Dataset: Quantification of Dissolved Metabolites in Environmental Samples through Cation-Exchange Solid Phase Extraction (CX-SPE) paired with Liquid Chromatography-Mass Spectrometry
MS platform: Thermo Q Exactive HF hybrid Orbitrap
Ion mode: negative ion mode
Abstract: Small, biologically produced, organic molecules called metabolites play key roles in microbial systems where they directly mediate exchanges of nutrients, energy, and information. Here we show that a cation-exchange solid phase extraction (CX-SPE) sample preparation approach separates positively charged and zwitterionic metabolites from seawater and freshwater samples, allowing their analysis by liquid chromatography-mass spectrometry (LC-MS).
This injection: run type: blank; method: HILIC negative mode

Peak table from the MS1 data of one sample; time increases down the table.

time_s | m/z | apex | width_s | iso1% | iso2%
1086 | 212.134 | 4.9e4 | 9 | - | -
1087 | 160.949 | 3.6e4 | 26 | - | -
1089 | 149.035 | 4.9e4 | 32 | - | -
1089 | 206.068 | 3.6e4 | 8 | - | -
1090 | 227.166 | 4.4e4 | 18 | - | -
1091 | 160.062 | 8.0e4 | 23 | - | -
1092 | 212.130 | 6.3e4 | 16 | - | -
1092 | 92.013 | 4.0e4 | 8 | - | -
1093 | 123.030 | 3.7e4 | 26 | - | -
1094 | 61.996 | 2.4e5 | 9 | - | -
1095 | 108.039 | 9.8e4 | 11 | - | -
1095 | 148.062 | 5.3e4 | 9 | - | -
1095 | 242.105 | 5.0e4 | 15 | - | -
1095 | 172.070 | 5.0e4 | 46 | - | -
1095 | 246.100 | 4.0e4 | 16 | - | -
1095 | 144.019 | 3.8e4 | 30 | - | -
1096 | 114.935 | 8.2e4 | 19 | - | -
1097 | 158.072 | 6.8e4 | 5 | - | -
1097 | 126.934 | 4.1e4 | 54 | - | -
1097 | 230.068 | 4.0e4 | 16 | - | -
1098 | 61.009 | 3.8e4 | 18 | - | -
1100 | 339.905 | 4.2e4 | 39 | - | -
1101 | 90.970 | 1.7e5 | 20 | - | -
1101 | 240.089 | 4.1e4 | 19 | - | -
1101 | 181.073 | 3.8e4 | 28 | - | -
1102 | 61.009 | 4.7e4 | 39 | - | -
1105 | 61.996 | 2.8e5 | 15 | - | -
1105 | 113.023 | 4.1e4 | 48 | - | -
1106 | 196.976 | 5.0e4 | 13 | - | -
1106 | 256.086 | 3.5e4 | 30 | - | -
1107 | 91.021 | 1.2e5 | 515 | - | -
1107 | 101.023 | 9.2e4 | 156 | - | -
1108 | 61.002 | 2.1e5 | 11 | - | -
1108 | 260.929 | 3.5e4 | 16 | - | -
1109 | 61.017 | 5.7e4 | 16 | - | -
1109 | 212.133 | 5.6e4 | 30 | - | -
1110 | 125.899 | 6.2e4 | 39 | - | -
1110 | 61.004 | 5.2e4 | 16 | - | -
1110 | 253.084 | 4.4e4 | 6 | - | -
1111 | 149.046 | 2.1e5 | 10 | - | -
